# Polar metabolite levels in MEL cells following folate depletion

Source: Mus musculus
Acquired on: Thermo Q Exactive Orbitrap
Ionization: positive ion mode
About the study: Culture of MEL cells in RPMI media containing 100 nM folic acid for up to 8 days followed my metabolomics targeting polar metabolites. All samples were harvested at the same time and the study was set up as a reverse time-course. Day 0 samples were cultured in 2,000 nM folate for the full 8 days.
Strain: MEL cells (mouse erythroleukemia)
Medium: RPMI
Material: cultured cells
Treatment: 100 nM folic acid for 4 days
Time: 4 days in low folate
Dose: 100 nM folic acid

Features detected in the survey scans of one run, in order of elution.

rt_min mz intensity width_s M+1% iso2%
11.06 177.958 1.3e5 32 - -
11.06 244.066 1.1e5 14 - -
11.06 241.154 1.0e5 186 - -
11.06 529.930 9.8e4 13 - -
11.06 649.930 8.9e4 21 - -
11.06 530.014 8.8e4 13 - -
11.06 611.976 8.8e4 14 - -
11.06 450.004 8.6e4 15 - -
11.06 227.175 8.4e4 48 - -
11.06 608.945 8.2e4 9 - -
11.06 246.133 7.5e4 182 - -
11.06 277.179 7.0e4 8 - -
11.06 269.053 6.3e4 13 - -
11.06 227.115 6.2e4 11 - -
11.06 170.118 5.3e4 44 - -
11.06 438.379 5.2e4 188 - -
11.06 432.238 5.0e4 76 - -
11.08 309.045 2.4e5 16 4 -
11.08 346.124 1.6e5 15 - -
11.08 304.161 1.5e5 11 - -
11.08 347.167 1.0e5 13 - -
11.08 336.105 6.0e4 20 - -
11.08 463.097 5.8e4 9 - -
11.08 366.037 5.6e4 11 - -
11.08 507.696 5.3e4 11 - -
11.10 338.341 6.6e5 181 27 -
11.10 586.976 6.1e5 14 - -
11.10 97.991 5.7e5 21 - -
11.10 186.016 2.9e5 14 - -
11.10 794.058 2.8e5 9 - -
11.10 139.018 2.8e5 23 - -
11.10 816.028 2.7e5 9 - -
11.10 560.925 2.6e5 11 - -
11.10 82.014 2.5e5 18 - -
11.10 525.030 1.9e5 13 10 -
11.10 567.969 1.9e5 16 - -
11.10 553.061 1.7e5 14 - -
11.10 567.930 1.6e5 16 - -
11.10 291.047 1.4e5 14 - -
11.10 277.199 1.3e5 194 - -
11.10 708.512 1.1e5 97 - -
11.10 643.926 1.1e5 18 - -
11.10 575.030 1.0e5 14 - -
11.10 601.952 9.9e4 11 - -
11.10 286.002 9.8e4 9 35 -
11.10 649.972 9.4e4 11 - -
11.10 654.968 8.8e4 9 - -
11.10 590.987 8.4e4 11 - -
11.10 148.097 7.9e4 244 - -
11.10 359.084 7.9e4 9 - -
11.10 533.999 7.7e4 16 - -
11.10 647.458 7.2e4 9 - -
11.10 127.000 6.8e4 11 - -
11.10 491.032 6.6e4 17 - -
11.10 259.238 6.4e4 14 - -
11.10 518.987 6.1e4 11 - -
11.10 233.077 6.0e4 39 - -
11.10 311.269 5.7e4 7 - -
11.10 415.211 5.5e4 21 - -
11.10 370.098 5.1e4 15 - -
11.10 337.171 4.9e4 11 - -
11.10 350.059 4.9e4 11 - -
11.10 255.026 4.8e4 16 - -
11.14 423.118 2.2e5 13 19 -
11.14 912.001 9.4e4 14 - -
11.14 530.026 5.3e4 7 - -
11.17 244.190 2.2e5 366 - -
11.17 441.110 1.8e5 13 10 -
11.17 97.029 1.4e5 18 - -
11.17 706.083 1.1e5 9 - -
11.17 450.019 9.3e4 21 - -
11.17 97.027 8.1e4 18 - -
11.17 605.010 5.9e4 14 - -
11.17 176.037 5.7e4 12 - -
11.17 709.514 5.5e4 28 - -
11.17 336.326 5.4e4 16 - -
11.19 431.384 1.5e5 172 - -
11.21 195.977 6.3e5 14 - -
11.21 567.061 2.1e5 16 - -
11.21 178.950 1.9e5 14 - -
11.21 328.019 1.9e5 10 - -
11.21 737.993 1.1e5 14 - -
11.21 286.079 1.0e5 15 - -
11.21 151.096 7.9e4 229 - -
11.21 203.183 5.1e4 9 - -
11.25 589.045 3.9e5 16 18 -
11.25 319.113 2.4e5 15 16 -
11.25 172.116 2.3e5 254 - -
11.25 364.171 1.7e5 14 18 -
11.25 247.093 1.5e5 37 - -
11.25 373.046 1.1e5 10 25 -
11.25 428.107 1.1e5 8 - -
11.25 426.991 9.3e4 14 - -
11.25 274.014 7.8e4 8 - -
11.25 488.358 5.6e4 37 - -
11.25 373.988 5.5e4 13 - -
11.25 120.065 5.2e4 49 - -
11.27 319.160 7.2e4 10 - -
11.29 226.055 9.1e4 19 - -
11.29 237.196 6.4e4 186 - -
11.29 172.097 5.1e4 144 - -
11.31 372.544 3.4e5 12 - -
11.33 350.155 2.5e5 10 11 -
11.33 273.253 2.4e5 380 - -
11.33 303.047 1.7e5 21 - -
11.33 320.074 1.7e5 13 6 -
11.33 364.065 1.5e5 12 - -
11.33 173.056 7.3e4 16 - -
11.33 252.993 6.7e4 29 - -
11.33 308.064 5.7e4 13 - -
11.33 228.123 4.8e4 138 - -
11.35 284.053 5.0e4 16 - -
11.37 289.114 2.0e5 16 - -
11.37 305.097 1.8e5 11 - -
11.37 437.133 8.1e4 24 - -
11.37 116.053 5.2e4 127 - -
11.41 207.005 4.7e5 14 - -
11.41 98.984 1.8e5 14 - -
11.41 175.144 1.1e5 16 - -
11.41 521.066 8.6e4 9 - -
11.41 305.000 7.6e4 15 - -
11.41 134.045 7.4e4 21 - -
11.41 543.049 5.5e4 9 - -
11.41 790.002 5.3e4 9 - -
11.42 306.094 1.3e5 12 - -
11.42 298.992 7.4e4 10 - -
11.42 430.098 6.1e4 12 - -
11.44 431.102 6.6e5 12 13 8
11.44 177.050 2.8e5 12 - -
11.44 362.119 1.8e5 13 12 -
11.44 333.058 1.4e5 20 16 -
11.44 204.027 1.2e5 14 - -
11.44 199.032 1.1e5 12 - -
11.44 222.108 1.0e5 12 - -
11.44 449.077 9.8e4 11 - -
11.44 156.990 8.3e4 12 - -
11.44 83.060 6.5e4 188 - -
11.44 260.053 6.2e4 15 - -
11.48 277.103 3.1e5 12 10 -
11.48 334.035 2.4e5 13 12 -
11.48 140.995 1.5e5 16 - -
11.48 397.096 1.1e5 14 9 -
11.48 243.072 7.2e4 14 - -
11.48 240.142 6.5e4 178 - -
11.48 124.041 5.2e4 16 - -
11.50 351.068 1.1e5 17 - -
11.52 206.152 1.3e5 21 - -
11.52 324.216 9.2e4 370 - -
11.52 208.982 7.1e4 19 - -
11.52 167.081 5.9e4 47 - -
11.54 470.080 5.9e5 13 14 4
11.54 404.025 2.7e5 15 - -
11.56 484.276 5.0e5 16 27 -
11.56 262.139 9.7e4 9 - -
11.56 204.147 5.6e4 14 - -
11.60 263.087 3.4e5 11 12 -
11.60 291.082 1.7e5 11 - -
11.60 336.140 1.3e5 13 - -
11.60 142.948 9.1e4 37 - -
11.60 206.113 8.0e4 42 - -
11.60 313.064 5.7e4 8 - -
11.60 124.041 5.0e4 12 - -
11.62 290.146 3.6e5 13 11 -
11.62 330.073 1.3e5 40 - -
11.64 164.128 7.8e4 58 - -
11.68 433.113 4.5e5 13 18 -
11.68 128.953 7.5e4 35 - -
11.68 129.139 7.2e4 30 - -
11.68 455.096 5.8e4 13 - -
11.70 434.097 6.2e4 14 - -
11.72 203.183 5.3e4 172 - -
11.74 520.100 5.1e4 14 - -
11.76 112.050 8.8e4 12 - -
11.76 340.080 8.7e4 22 - -
11.76 302.062 4.9e4 11 - -
11.78 290.098 1.4e5 16 5 -
11.80 746.095 9.8e4 47 - -
11.80 505.943 6.1e4 13 - -
11.81 511.948 1.2e5 15 36 20
11.81 507.976 8.6e4 14 17 -
11.84 371.265 1.5e5 23 18 -
11.84 344.108 1.5e5 13 19 -
11.84 506.993 1.5e5 13 - -
11.84 530.993 8.5e4 12 29 -
11.84 429.068 6.7e4 14 11 -
11.87 168.990 2.3e5 12 - -
11.87 388.030 1.7e5 16 17 -
11.87 238.038 1.3e5 12 - -
11.87 257.233 8.4e4 41 - -
11.87 150.979 7.3e4 12 - -
11.87 308.064 5.6e4 16 - -
11.89 262.050 1.3e5 29 - -
11.89 399.144 1.1e5 42 24 -
11.91 454.097 2.6e5 12 - -
11.91 308.082 1.7e5 10 19 -
11.91 234.077 1.7e5 19 - -
11.91 180.087 1.6e5 91 - -
11.91 651.109 1.2e5 14 - -
11.91 657.123 1.1e5 14 - -
11.91 250.051 9.8e4 16 - -
11.91 484.116 9.1e4 12 23 -
11.91 638.145 8.9e4 9 - -
11.91 669.078 6.8e4 16 - -
11.93 308.584 1.7e5 13 20 -
11.93 259.092 8.7e4 12 - -
11.99 590.089 4.5e5 16 18 -
11.99 172.133 3.5e5 506 - -
11.99 298.187 6.3e4 6 - -
12.01 487.950 6.2e4 13 - -
12.07 276.195 5.6e5 380 - -
12.07 339.264 3.4e5 511 - -
12.07 257.153 1.7e5 53 - -
12.07 259.021 1.6e5 14 - -
12.07 245.076 1.4e5 16 - -
12.07 465.981 1.2e5 12 6 -
12.07 188.115 1.1e5 14 - -
12.07 277.031 9.6e4 15 - -
12.07 316.284 7.4e4 110 - -
12.07 195.025 5.6e4 9 - -
12.07 380.076 5.5e4 9 - -
12.07 158.081 5.3e4 175 - -
12.07 271.053 4.9e4 14 - -
12.09 284.196 5.9e5 161 - -
12.11 520.971 4.4e5 14 22 15
12.11 243.026 3.1e5 16 - -
12.11 200.164 1.6e5 362 - -
12.11 569.954 8.9e4 14 - -
12.11 375.223 8.5e4 18 - -
12.11 325.043 8.0e4 14 - -
12.11 170.117 6.1e4 174 - -
12.11 212.087 5.5e4 12 - -
12.13 499.002 5.3e5 13 11 4
12.13 528.926 3.5e5 15 27 -
12.13 540.933 6.2e4 14 - -
12.13 544.902 5.3e4 12 - -
12.15 422.035 4.5e5 14 13 -
12.15 563.949 3.2e5 16 - -
12.15 225.016 1.5e5 19 - -
12.15 97.029 1.3e5 14 - -
12.15 372.238 1.2e5 105 - -
12.15 564.997 1.2e5 16 - -
12.15 97.027 1.1e5 16 - -
12.15 604.922 9.8e4 16 - -
12.15 285.199 9.1e4 47 - -
12.15 127.039 8.1e4 21 - -
12.15 530.034 8.0e4 10 - -
12.15 990.912 7.7e4 9 - -
12.15 358.233 6.7e4 30 - -
12.15 124.041 6.6e4 30 - -
12.15 541.982 6.2e4 14 19 -
12.15 313.175 6.1e4 171 - -
12.15 254.175 5.8e4 156 - -
12.15 185.092 4.9e4 129 - -
12.18 416.985 3.4e5 14 3 -
12.18 405.009 2.4e5 14 - -
12.18 226.180 1.9e5 334 - -
12.18 846.941 1.6e5 12 - -
12.18 522.922 1.4e5 13 - -
12.18 824.971 1.1e5 9 - -
12.18 253.102 8.5e4 14 - -
12.18 530.925 5.7e4 15 - -
12.18 344.227 5.6e4 120 - -
12.18 212.084 5.5e4 40 - -
12.20 439.939 2.7e5 14 17 14
12.20 479.981 1.2e5 15 13 8
12.22 417.970 5.4e5 13 7 13
12.22 239.139 4.8e5 327 - -
12.22 292.982 2.2e5 14 - -
12.22 698.971 2.0e5 12 36 -
12.22 456.966 1.3e5 13 20 9
12.22 621.938 1.2e5 12 - -
12.22 434.996 1.1e5 13 - -
12.22 358.029 9.4e4 16 - -
12.22 176.994 7.3e4 12 - -
12.22 400.970 5.3e4 13 - -
12.22 365.049 5.2e4 12 - -
12.24 362.985 2.8e5 15 3 -
12.24 313.034 6.7e4 15 - -
12.24 340.019 6.4e4 33 - -
12.24 480.965 5.6e4 12 - -
12.26 210.061 5.9e5 14 - -
12.26 274.040 3.5e5 14 17 14
12.26 272.007 1.4e5 15 - -
12.26 428.275 9.9e4 179 - -
12.26 403.999 7.0e4 15 - -
12.26 360.069 7.0e4 12 - -
12.26 218.974 6.6e4 9 - -
12.26 158.117 6.4e4 189 - -
12.26 193.034 6.4e4 14 - -
12.26 314.963 6.1e4 19 - -
12.26 202.997 5.4e4 9 - -
12.26 136.022 5.2e4 188 - -
12.26 384.967 4.9e4 44 - -
12.28 312.971 6.0e4 9 - -
12.30 230.990 1.1e5 16 - -
12.30 407.030 8.2e4 9 - -
12.30 139.003 5.5e4 9 - -
12.32 278.012 1.3e5 17 - -
12.34 236.998 9.2e4 35 - -
12.36 364.203 1.1e5 17 45 -
12.38 112.050 5.6e4 14 - -
12.40 353.003 3.6e5 13 11 -
12.42 371.013 3.5e5 15 9 -
12.42 214.647 1.2e5 23 - -
12.42 232.092 5.7e4 140 - -
12.42 130.086 5.5e4 75 - -
12.42 697.987 4.8e4 12 - -
12.46 606.084 4.1e5 16 22 -
12.46 521.938 1.3e5 13 - -
12.46 289.248 1.0e5 194 - -
12.46 247.166 1.0e5 262 - -
12.46 543.919 5.8e4 14 - -
12.46 464.081 5.6e4 12 - -
12.46 184.133 5.4e4 170 - -
12.48 522.988 3.5e5 14 18 12
12.48 546.987 1.7e5 14 19 -
12.50 404.025 2.8e5 16 7 -
12.50 527.941 2.0e5 15 29 14
12.50 112.051 9.6e4 19 - -
12.53 744.952 6.6e4 26 - -
12.61 369.249 5.4e5 23 18 -
12.61 202.647 2.7e5 19 25 -
12.61 185.128 2.1e5 19 - -
12.61 150.112 8.9e4 244 - -
12.61 744.588 7.5e4 26 - -
12.63 404.286 8.3e4 22 - -
12.65 133.097 3.6e5 19 - -
12.65 744.769 1.1e5 16 - -
12.65 744.497 6.4e4 23 - -
12.69 116.071 5.8e5 19 6 -
12.69 128.107 3.7e5 536 - -
12.69 115.087 1.6e5 16 - -
12.69 744.680 1.3e5 19 - -
12.69 744.862 1.0e5 21 - -
12.69 142.948 6.5e4 97 - -
12.69 745.045 4.9e4 9 - -
12.71 424.102 5.8e4 12 - -
12.73 407.985 1.8e5 16 - -
12.73 453.955 1.7e5 21 20 15
12.73 168.138 1.4e5 530 - -
12.75 390.959 4.0e5 28 - -
12.75 412.941 7.4e4 22 - -
12.77 179.128 2.9e5 24 16 -
12.77 412.928 6.1e4 16 - -
12.81 129.139 1.1e5 24 - -
12.81 97.028 5.0e4 19 - -
12.85 189.134 1.4e5 21 - -
12.85 330.072 5.8e4 39 - -
12.89 933.889 4.9e4 9 - -
12.93 340.063 3.0e5 17 13 7
12.95 328.057 2.9e5 11 14 -
12.97 243.157 2.1e5 25 29 -
12.97 234.077 7.4e4 116 - -
12.97 988.463 6.1e4 12 - -
12.97 177.033 5.8e4 12 - -
12.97 309.079 5.6e4 12 - -
12.97 344.031 5.4e4 8 - -
12.97 744.680 5.1e4 9 - -
13.00 988.821 7.5e4 9 - -
13.00 549.969 5.8e4 17 - -
13.00 124.041 5.6e4 19 - -
13.04 164.067 1.2e5 226 - -
13.04 372.035 8.8e4 15 - -
13.05 526.997 2.3e5 13 13 -
13.05 548.966 2.1e5 16 - -
13.07 988.704 8.3e4 19 - -
13.07 321.912 6.6e4 71 - -
13.09 988.645 9.3e4 28 - -
13.09 581.004 6.7e4 17 - -
13.12 598.068 3.0e5 14 16 -
13.12 405.009 2.4e5 13 11 -
13.12 567.947 2.0e5 17 26 -
13.12 583.926 9.0e4 15 - -
13.12 127.061 6.4e4 71 - -
13.12 988.585 6.0e4 10 - -
13.12 603.024 5.2e4 14 - -
13.14 586.993 3.2e5 17 28 16
13.14 562.993 2.9e5 17 - -
13.14 561.944 2.2e5 16 11 -
13.14 585.959 8.5e4 17 - -
13.14 422.035 8.0e4 16 - -
13.17 152.057 1.0e5 21 - -
13.19 444.031 2.5e5 16 - -
13.19 526.002 1.2e5 15 - -
13.19 227.175 6.4e4 190 - -
13.19 156.102 5.1e4 65 - -
13.22 247.093 1.2e5 39 - -
13.24 477.063 1.5e5 13 19 -
13.24 659.747 1.4e5 29 - -
13.24 257.153 1.1e5 13 - -
13.24 660.055 6.5e4 7 - -
13.24 364.065 6.2e4 20 - -
13.27 714.475 4.7e5 39 156 -
13.27 779.609 4.4e5 42 - -
13.27 124.041 5.0e4 11 - -
13.32 659.978 6.0e4 11 - -
13.32 952.521 5.6e4 11 - -
13.34 779.427 3.3e5 42 - -
13.34 857.369 1.9e5 23 - -
13.37 715.060 2.6e5 36 - -
